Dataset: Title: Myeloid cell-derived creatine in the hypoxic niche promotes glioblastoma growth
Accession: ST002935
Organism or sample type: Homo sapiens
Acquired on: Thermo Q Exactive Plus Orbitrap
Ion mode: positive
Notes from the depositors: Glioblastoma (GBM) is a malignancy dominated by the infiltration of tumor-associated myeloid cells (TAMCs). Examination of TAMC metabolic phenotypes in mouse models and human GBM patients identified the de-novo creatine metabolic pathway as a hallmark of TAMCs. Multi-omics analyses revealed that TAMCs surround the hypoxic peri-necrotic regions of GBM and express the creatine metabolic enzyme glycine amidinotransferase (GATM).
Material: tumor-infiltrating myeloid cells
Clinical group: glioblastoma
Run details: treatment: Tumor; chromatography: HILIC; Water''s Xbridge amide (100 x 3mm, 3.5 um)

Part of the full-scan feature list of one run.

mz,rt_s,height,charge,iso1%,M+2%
554.942,600,3.5e5,-,-,-
532.962,600,3.1e5,-,-,-
786.954,603,3.7e5,-,-,-
426.986,603,3.6e5,-,-,-
600.969,603,3.4e5,-,-,-
288.030,605,4.2e5,-,-,-
160.034,605,3.8e5,-,-,-
210.158,605,3.6e5,-,-,-
331.004,605,2.7e5,-,-,-
508.991,605,2.2e5,-,-,-
448.015,607,3.1e5,-,-,-
808.935,607,3.1e5,-,-,-
262.982,609,4.6e5,-,-,-
188.049,609,2.7e5,-,-,-
121.974,611,3.8e5,-,-,-
105.038,611,3.4e5,-,-,-
187.064,613,2.6e5,-,-,-
868.957,614,4.5e5,-,-,-
164.948,614,3.5e5,-,-,-
138.013,614,3.3e5,-,-,-
492.943,614,2.7e5,-,-,-
328.954,616,4.4e5,-,-,-
273.044,616,4.0e5,-,-,-
268.971,616,4.0e5,-,-,-
187.085,616,3.5e5,-,-,-
381.012,616,3.0e5,-,-,-
186.905,618,4.0e5,-,-,-
186.967,618,3.2e5,-,-,-
104.071,620,3.3e5,-,-,-
551.331,620,3.0e5,-,-,-
650.994,621,3.6e5,-,-,-
842.979,621,3.4e5,-,-,-
272.006,621,3.2e5,-,-,-
104.980,621,2.6e5,-,-,-
78.107,623,2.3e5,-,-,-
216.022,625,3.3e5,-,-,-
171.149,625,2.5e5,-,-,-
732.997,626,4.3e5,-,-,-
129.957,626,3.2e5,-,-,-
68.996,626,2.9e5,-,-,-
269.048,630,4.2e5,-,-,-
298.024,630,3.6e5,-,-,-
84.555,632,4.4e5,-,-,-
62.486,632,3.4e5,-,-,-
187.024,634,4.5e5,-,-,-
164.029,634,3.6e5,-,-,-
837.956,636,4.4e5,-,-,-
518.015,643,4.6e5,-,-,-
76.479,643,2.4e5,-,-,-
93.667,645,3.8e5,-,-,-
268.880,645,3.3e5,-,-,-
63.109,645,2.5e5,-,-,-
93.668,646,4.3e5,-,-,-
64.020,646,3.6e5,-,-,-
66.445,646,2.9e5,-,-,-
87.219,646,2.4e5,-,-,-
136.048,648,4.2e5,-,-,-
68.995,648,2.4e5,-,-,-
694.985,650,3.8e5,-,-,-
64.010,650,3.0e5,-,-,-
210.158,651,4.6e5,-,-,-
600.018,651,4.1e5,-,-,-
493.013,651,3.4e5,-,-,-
562.929,653,3.7e5,-,-,-
187.086,653,3.7e5,-,-,-
286.970,655,4.5e5,-,-,-
204.968,655,3.6e5,-,-,-
411.010,657,4.2e5,1,39,-
81.988,657,3.6e5,-,-,-
520.945,659,4.3e5,-,-,-
202.944,659,3.2e5,-,-,-
330.073,661,3.9e5,-,-,-
134.045,661,3.5e5,-,-,-
199.991,661,3.2e5,-,-,-
288.030,661,2.5e5,-,-,-
226.930,661,2.0e5,-,-,-
150.058,661,1.9e5,-,-,-
522.924,661,1.6e5,-,-,-
286.951,661,1.6e5,-,-,-
186.912,661,1.2e5,-,-,-
462.903,661,1.0e5,-,-,-
380.900,663,3.2e5,-,-,-
212.936,663,2.4e5,-,-,-
252.928,663,1.8e5,-,-,-
358.918,663,1.7e5,-,-,-
354.877,663,1.2e5,-,-,-
332.894,663,1.2e5,-,-,-
544.906,663,1.2e5,-,-,-
146.926,663,1.2e5,-,-,-
526.883,663,1.1e5,-,-,-
189.025,663,1.0e5,-,-,-
286.996,663,8.3e4,-,-,-
204.941,663,7.2e4,-,-,-
80.993,663,6.8e4,-,-,-
173.078,663,4.8e4,-,-,-
60.045,665,4.7e5,-,-,-
104.071,665,2.9e5,-,-,-
158.165,665,2.8e5,-,-,-
89.107,665,2.6e5,-,-,-
318.900,665,2.4e5,-,-,-
129.139,665,2.2e5,-,-,-
203.223,665,2.0e5,-,-,-
67.042,665,1.5e5,-,-,-
94.053,665,1.2e5,-,-,-
203.973,665,1.1e5,-,-,-
128.948,665,1.0e5,-,-,-
379.992,665,9.5e4,-,-,-
524.904,665,8.4e4,-,-,-
180.987,665,7.2e4,-,-,-
123.972,665,7.1e4,-,-,-
548.865,665,7.0e4,-,-,-
416.877,665,4.4e4,-,-,-
76.039,667,2.0e5,-,-,-
261.131,667,1.5e5,-,-,-
102.055,667,1.2e5,-,-,-
266.923,667,1.1e5,-,-,-
270.894,667,1.1e5,-,-,-
310.913,667,9.6e4,-,-,-
442.900,667,9.4e4,-,-,-
226.905,667,8.8e4,-,-,-
162.076,667,7.8e4,-,-,-
393.209,667,7.1e4,-,-,-
331.004,667,6.9e4,-,-,-
120.940,667,6.3e4,-,-,-
228.910,667,6.3e4,-,-,-
183.113,667,5.8e4,-,-,-
290.910,667,5.6e4,-,-,-
155.154,667,4.7e4,-,-,-
112.112,667,3.8e4,-,-,-
72.081,669,2.5e5,-,-,-
292.876,669,9.2e4,-,-,-
93.065,669,7.9e4,-,-,-
422.954,669,7.8e4,-,-,-
117.102,669,6.5e4,-,-,-
310.087,669,6.2e4,-,-,-
184.920,671,1.6e5,-,-,-
312.892,671,9.5e4,-,-,-
120.056,671,6.9e4,-,-,-
396.874,671,5.2e4,-,-,-
352.968,671,5.1e4,-,-,-
102.091,671,4.8e4,-,-,-
223.009,671,4.3e4,-,-,-
99.055,671,4.1e4,-,-,-
137.071,671,3.4e4,-,-,-
64.022,671,3.0e4,-,-,-
378.990,673,3.9e5,-,-,-
400.972,673,2.1e5,-,-,-
402.971,673,1.3e5,-,-,-
420.957,673,1.1e5,-,-,-
250.892,673,8.5e4,-,-,-
247.054,673,7.2e4,-,-,-
202.886,673,4.7e4,-,-,-
122.071,673,4.3e4,-,-,-
120.081,673,3.1e4,-,-,-
380.989,675,2.7e5,-,-,-
148.097,675,9.8e4,-,-,-
506.936,675,4.5e4,-,-,-
172.153,675,4.4e4,-,-,-
286.868,675,4.3e4,-,-,-
588.921,675,4.0e4,-,-,-
334.874,675,3.7e4,-,-,-
163.972,675,3.1e4,-,-,-
398.975,677,3.9e5,-,-,-
78.956,677,3.9e5,-,-,-
79.029,677,2.1e5,-,-,-
122.945,677,2.0e5,-,-,-
88.076,677,1.7e5,-,-,-
110.060,677,3.4e4,-,-,-
109.076,679,3.8e4,-,-,-
224.038,679,3.6e4,-,-,-
482.958,679,2.9e4,-,-,-
131.090,679,2.5e4,-,-,-
136.940,681,1.4e5,-,-,-
217.105,681,1.0e5,-,-,-
98.919,681,5.1e4,-,-,-
171.113,681,3.2e4,-,-,-
210.134,681,2.1e4,-,-,-
86.071,681,2.1e4,-,-,-
287.244,683,2.0e5,-,-,-
372.038,683,5.1e4,-,-,-
399.978,683,3.6e4,-,-,-
200.165,683,2.6e4,-,-,-
268.903,683,2.1e4,-,-,-
186.112,683,2.0e4,-,-,-
390.011,683,1.9e4,-,-,-
408.008,685,6.7e4,-,-,-
185.059,685,6.3e4,-,-,-
414.016,685,3.9e4,-,-,-
361.008,685,3.5e4,-,-,-
218.917,685,3.1e4,-,-,-
392.034,687,2.0e5,1,14,-
207.028,687,7.7e4,-,-,-
258.237,687,5.8e4,-,-,-
386.026,687,5.6e4,-,-,-
768.120,687,5.6e4,-,-,-
168.077,687,4.0e4,-,-,-
227.075,687,3.0e4,-,-,-
288.248,689,4.1e4,-,-,-
506.937,689,4.0e4,-,-,-
167.118,689,3.6e4,-,-,-
